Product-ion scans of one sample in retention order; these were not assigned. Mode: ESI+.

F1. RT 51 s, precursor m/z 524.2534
331.128 12
377.091 5
387.193 8
395.099 21
433.152 7
451.163 100
507.225 7
524.252 17

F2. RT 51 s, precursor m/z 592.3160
88.113 1
100.114 3
331.134 2
387.191 3
395.100 3
433.152 3
451.165 24
493.209 13
590.434 1
592.315 100

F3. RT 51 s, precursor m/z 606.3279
100.113 5
331.130 3
377.090 1
387.190 3
395.100 6
433.153 3
451.163 47
550.268 24
606.330 100

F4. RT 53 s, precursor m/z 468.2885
83.087 3
100.112 25
184.073 13
239.148 3
331.125 3
387.199 3
395.102 6
451.159 15
451.362 4
468.287 100

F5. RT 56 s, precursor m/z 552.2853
331.130 17
387.191 10
395.100 22
433.149 10
451.163 100
496.220 15
499.376 4
517.384 5
535.400 6
552.285 98

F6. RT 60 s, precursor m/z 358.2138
58.069 5
91.055 3
149.018 3
229.039 3
256.965 10
284.126 2
313.148 5
341.093 53
341.263 4
358.214 100

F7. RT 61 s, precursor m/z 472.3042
88.077 60
88.114 29
100.116 30
119.084 36
303.161 25
419.357 21
427.214 61
437.317 20
455.364 27
472.308 100

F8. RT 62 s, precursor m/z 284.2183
57.073 2
80.974 4
98.985 100
155.046 28
207.173 6
211.109 33
235.170 5
267.171 65
284.221 3

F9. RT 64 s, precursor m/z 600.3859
100.113 7
119.085 6
415.213 25
415.253 9
427.211 5
485.305 3
501.284 9
542.314 4
542.343 6
600.388 100

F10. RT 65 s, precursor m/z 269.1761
80.974 3
82.977 4
98.985 97
100.989 100
155.047 6
156.049 10
157.051 23
212.111 9
213.114 26
269.176 48

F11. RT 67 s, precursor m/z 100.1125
53.042 5
55.057 100
83.087 71
100.114 63

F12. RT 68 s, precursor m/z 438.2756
100.112 100
205.120 28
239.153 91
337.207 29
339.174 55
339.295 19
361.313 20
378.132 46
403.310 71
421.342 85

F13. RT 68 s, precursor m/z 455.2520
59.063 49
100.111 2
119.087 3
133.063 1
320.221 1
401.341 1
419.340 1
438.186 2
438.235 1
455.253 100

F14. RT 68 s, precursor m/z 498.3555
100.112 72
101.115 22
199.070 14
264.133 9
299.156 26
398.204 16
399.210 25
399.247 100
481.382 13
498.356 31

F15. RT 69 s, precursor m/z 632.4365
100.112 22
211.110 5
267.171 15
366.276 100
399.180 3
533.255 5

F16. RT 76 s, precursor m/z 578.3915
104.108 2
184.073 11
502.329 7
520.339 100
578.393 14

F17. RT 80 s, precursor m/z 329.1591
98.984 100
129.018 41
139.003 33
157.011 28
174.993 38
185.080 31
217.038 25
251.000 26
252.997 34
259.149 14

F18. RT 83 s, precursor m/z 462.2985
59.062 25
60.067 6
60.082 9
341.012 9
358.170 4
403.232 7
409.308 6
421.177 5
445.331 13
462.296 100

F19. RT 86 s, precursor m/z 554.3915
184.073 45
413.268 2
478.329 5
496.340 100
519.406 3
554.394 19

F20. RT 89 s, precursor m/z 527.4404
59.062 25
184.074 2
386.289 3
426.148 2
426.221 2
474.320 4
478.324 2
484.257 3
510.321 7
527.442 100

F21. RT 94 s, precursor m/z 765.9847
104.108 3
459.248 22
518.320 100
765.991 24

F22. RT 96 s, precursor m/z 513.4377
89.060 18
133.085 31
134.089 8
177.112 13
178.115 7
221.139 4
239.150 5
327.200 82
328.203 100
496.391 42

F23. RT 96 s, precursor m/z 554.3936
104.108 3
184.073 13
478.328 8
496.338 100
554.391 13

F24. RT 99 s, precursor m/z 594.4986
100.113 12
104.108 16
162.947 8
184.072 49
419.186 12
431.184 15
475.212 11
478.259 27
534.287 41
594.494 100

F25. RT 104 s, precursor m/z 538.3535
100.112 26
259.012 33
305.174 29
439.249 33
465.181 32
485.396 16
503.403 33
521.239 13
521.414 25
538.355 100

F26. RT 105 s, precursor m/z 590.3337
100.112 5
165.031 3
183.041 10
229.002 28
379.107 7
435.169 100
491.232 46
590.336 65

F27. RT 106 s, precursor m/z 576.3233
100.113 10
165.032 4
183.041 10
229.003 29
271.049 3
379.104 8
435.169 87
477.216 96
520.337 6
576.320 100

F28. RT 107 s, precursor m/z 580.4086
104.107 2
184.073 12
504.342 7
522.355 100
580.406 16

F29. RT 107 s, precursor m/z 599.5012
59.064 7
319.194 100
526.289 3
599.493 41

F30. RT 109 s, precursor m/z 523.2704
59.063 6
104.107 21
105.111 6
125.000 6
184.073 100
185.076 29
340.293 6
505.347 58
521.694 7
523.269 20

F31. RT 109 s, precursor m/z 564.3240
100.113 15
220.125 6
223.149 7
235.148 44
237.164 8
313.137 7
331.146 25
340.255 8
465.218 16
564.322 100

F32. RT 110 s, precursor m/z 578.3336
88.114 14
183.042 3
229.001 9
435.168 40
457.202 9
491.232 12
518.251 8
520.345 4
533.289 4
578.331 100

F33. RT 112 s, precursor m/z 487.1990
101.109 1
157.062 1
219.055 13
319.131 1
353.126 6
406.388 1
434.366 3
487.201 100

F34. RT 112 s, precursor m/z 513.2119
184.074 3
457.152 100
513.212 41

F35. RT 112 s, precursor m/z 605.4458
324.183 3
325.211 100
545.224 4
545.348 2
605.439 60

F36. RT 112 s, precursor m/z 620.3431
100.113 5
184.073 13
213.052 10
259.012 19
409.116 6
465.179 100
521.243 20
560.304 2
575.415 3
620.343 67

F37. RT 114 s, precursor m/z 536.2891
147.018 2
165.032 5
183.043 8
184.072 2
229.003 28
379.107 6
435.168 100
491.233 18
519.401 3
536.291 17

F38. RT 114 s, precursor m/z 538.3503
100.113 23
259.014 34
437.177 21
439.245 34
465.176 21
480.343 100
497.192 13
503.409 34
521.418 28
538.350 65

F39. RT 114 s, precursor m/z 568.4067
104.108 2
184.073 11
492.347 7
510.355 100
568.407 15

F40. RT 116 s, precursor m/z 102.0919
58.068 9
60.048 100
60.084 16
72.084 3
74.098 7
102.094 80

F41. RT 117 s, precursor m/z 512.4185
104.108 24
105.111 10
125.001 6
184.073 100
185.076 45
186.077 33
327.201 6
329.294 5
494.349 74
495.401 4

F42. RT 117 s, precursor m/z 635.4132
132.137 2
184.074 2
548.361 3
548.374 2
553.254 4
573.162 2
617.175 2
618.157 2
618.190 3
635.408 100

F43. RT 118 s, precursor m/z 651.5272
59.062 6
163.106 4
184.074 13
185.077 8
219.175 5
516.372 7
539.194 9
595.257 15
634.377 10
651.529 100

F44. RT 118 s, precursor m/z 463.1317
149.048 19
207.032 33
223.063 63
265.021 18
267.006 9
281.050 100
297.083 34
341.024 9
355.069 49
371.097 44

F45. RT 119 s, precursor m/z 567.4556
59.064 34
403.285 9
447.278 38
465.181 6
466.184 18
509.377 21
526.238 10
531.439 7
532.340 7
567.460 100

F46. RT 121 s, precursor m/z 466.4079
239.149 14
279.231 6
385.347 2
389.344 4
395.332 3
403.354 23
413.340 20
431.351 26
449.361 22
466.407 100

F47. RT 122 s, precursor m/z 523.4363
104.108 14
184.073 79
185.077 22
467.189 15
469.409 13
487.422 13
505.344 34
505.421 45
506.263 23
523.435 100

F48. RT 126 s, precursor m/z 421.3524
89.063 9
133.085 15
239.147 53
326.038 5
361.217 17
361.237 7
362.220 5
377.228 12
403.337 20
421.346 100

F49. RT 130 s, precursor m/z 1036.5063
119.086 4
397.199 6
411.177 3
506.352 4
531.271 100
533.281 3
546.350 5
547.273 3
548.298 43
1036.505 51

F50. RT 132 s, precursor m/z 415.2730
119.087 3
295.195 100
355.214 20
415.279 13

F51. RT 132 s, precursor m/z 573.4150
289.152 1
317.186 6
453.188 23
471.187 1
513.326 11
532.160 1
537.425 2
555.435 4
571.593 3
573.417 100

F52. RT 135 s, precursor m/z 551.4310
59.062 7
119.087 14
120.089 8
184.075 6
237.164 9
238.171 7
295.195 63
309.134 8
534.289 63
551.438 100

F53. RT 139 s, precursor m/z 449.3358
59.064 100
100.111 13
159.115 12
329.196 34
366.208 21
389.241 11
391.375 12
413.338 13
431.353 32
434.277 22

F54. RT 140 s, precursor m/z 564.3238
100.113 4
220.125 8
223.146 5
225.065 3
235.148 39
237.163 6
331.145 49
465.218 9
547.429 3
564.322 100

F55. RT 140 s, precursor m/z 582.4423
104.108 2
184.074 11
506.360 8
524.371 100

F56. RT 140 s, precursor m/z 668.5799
100.113 20
569.465 5
595.251 12
608.349 9
608.463 7
610.396 9
633.459 6
650.406 7
651.324 63
668.579 100

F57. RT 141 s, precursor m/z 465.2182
131.088 5
220.124 39
223.149 20
225.064 7
235.147 100
237.162 14
281.105 5
313.132 6
331.147 81
361.205 6

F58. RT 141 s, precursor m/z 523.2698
59.062 13
184.075 5
185.071 3
235.148 4
331.147 3
403.215 31
463.225 8
505.374 5
505.428 6
523.272 100

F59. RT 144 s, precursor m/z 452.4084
89.061 12
133.086 22
151.096 3
177.111 6
195.122 3
239.149 100
435.368 41

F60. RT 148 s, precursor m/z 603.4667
100.113 3
321.208 100
433.156 3
434.159 7
603.460 100

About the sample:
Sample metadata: run type: pooled QC; method: reversed-phase LC-MS, positive mode, QTOF
Title: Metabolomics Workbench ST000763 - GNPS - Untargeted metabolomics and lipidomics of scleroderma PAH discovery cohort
